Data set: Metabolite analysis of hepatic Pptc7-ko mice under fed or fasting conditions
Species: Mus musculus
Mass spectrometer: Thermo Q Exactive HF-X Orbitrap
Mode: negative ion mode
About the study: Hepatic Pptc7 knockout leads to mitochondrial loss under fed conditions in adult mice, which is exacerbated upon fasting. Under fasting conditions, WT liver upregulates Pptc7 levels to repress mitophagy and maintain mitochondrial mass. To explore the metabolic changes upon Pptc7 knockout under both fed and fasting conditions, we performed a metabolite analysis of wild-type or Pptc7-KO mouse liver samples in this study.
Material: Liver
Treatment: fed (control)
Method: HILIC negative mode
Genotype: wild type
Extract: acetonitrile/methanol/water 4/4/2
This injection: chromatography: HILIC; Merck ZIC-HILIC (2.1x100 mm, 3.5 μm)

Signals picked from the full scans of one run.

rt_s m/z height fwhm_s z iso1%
610 161.913 1.7e6 5 - -
610 285.746 1.4e6 2 - -
610 286.369 8.9e5 2 - -
610 132.867 7.6e5 9 - -
610 289.059 6.9e5 6 1 24
611 594.062 2.5e6 4 1 23
611 131.034 2.3e6 8 - -
611 191.019 1.3e6 5 - -
611 135.970 1.1e6 30 - -
611 103.003 9.4e5 7 - -
611 364.082 8.1e5 4 - -
611 136.891 2.2e6 5 - -
611 133.013 1.7e6 5 - -
611 365.135 1.1e6 4 1 17
612 84.950 4.5e6 6 - -
612 241.011 2.8e6 3 - -
612 368.063 2.4e6 5 1 12
612 116.071 2.0e6 19 - -
612 573.125 2.0e6 4 1 25
612 114.055 2.0e6 3 - -
612 194.996 1.2e6 3 - -
612 595.109 1.1e6 4 - -
612 136.006 1.1e6 5 - -
612 117.928 1.0e6 12 - -
612 308.042 6.7e5 5 - -
613 538.003 1.3e6 3 1 16
613 202.071 1.1e6 4 - -
613 337.077 9.9e5 8 - -
613 371.038 6.6e5 4 - -
614 123.901 2.5e6 20 - -
614 114.935 2.3e6 26 - -
614 375.949 1.6e6 11 - -
614 424.579 8.8e5 4 2 55
614 558.064 6.8e5 4 - -
614 453.927 6.6e5 8 1 24
615 128.034 1.8e6 12 - -
615 208.984 1.7e6 6 - -
615 320.073 1.5e6 5 1 11
615 143.990 7.3e5 24 - -
616 140.985 6.9e5 5 - -
616 128.034 1.8e6 4 - -
617 193.035 3.7e6 9 - -
617 142.019 2.3e6 24 - -
617 114.055 1.6e6 24 - -
617 103.003 1.0e6 5 - -
617 370.068 6.4e5 4 - -
617 168.980 1.2e6 3 - -
617 356.059 9.6e5 5 - -
617 154.876 9.2e5 3 - -
617 140.907 6.7e5 6 - -
619 245.114 3.2e6 4 1 10
619 173.092 1.2e6 5 - -
619 350.860 6.9e5 10 - -
619 273.883 6.1e5 13 - -
619 417.571 5.4e6 3 2 31
619 376.136 4.9e6 4 1 14
619 224.023 3.4e6 4 1 6
619 267.072 3.2e6 4 1 12
619 272.883 2.9e6 23 - -
619 686.099 2.3e6 3 1 27
619 254.015 2.3e6 23 - -
619 196.054 2.1e6 8 - -
619 292.016 1.8e6 5 - -
619 331.555 1.4e6 4 2 31
619 265.083 1.2e6 3 1 12
619 200.053 1.1e6 5 - -
619 347.074 9.4e5 4 - -
619 99.044 7.8e5 5 - -
619 76.969 6.2e5 18 - -
619 428.562 6.0e5 3 2 27
619 396.865 6.0e5 8 1 26
620 136.006 5.1e6 5 1 5
620 74.024 2.7e6 5 - -
620 236.953 2.2e6 23 1 21
620 217.979 1.8e6 5 - -
620 325.077 1.4e6 4 1 13
620 239.961 1.3e6 5 - -
620 115.039 1.2e6 5 - -
620 154.017 9.5e5 5 - -
620 127.050 8.3e5 4 - -
620 142.998 7.2e5 24 - -
621 87.986 1.9e6 8 - -
621 280.028 8.9e5 13 - -
622 314.930 2.8e6 21 - -
622 276.931 8.0e5 29 - -
622 335.902 6.5e5 26 - -
622 236.004 6.4e5 21 - -
622 391.908 5.2e6 20 - -
622 184.027 5.1e6 4 1 4
622 102.055 4.8e6 6 1 5
622 262.005 4.1e6 4 - -
622 237.950 1.5e6 25 - -
622 246.029 1.1e6 5 - -
622 199.069 1.0e6 3 - -
622 167.931 9.8e5 14 - -
622 373.897 9.4e5 15 - -
622 331.020 9.1e5 3 - -
623 346.125 7.9e5 4 1 15
624 116.071 2.0e6 4 - -
625 404.104 3.4e6 12 - -
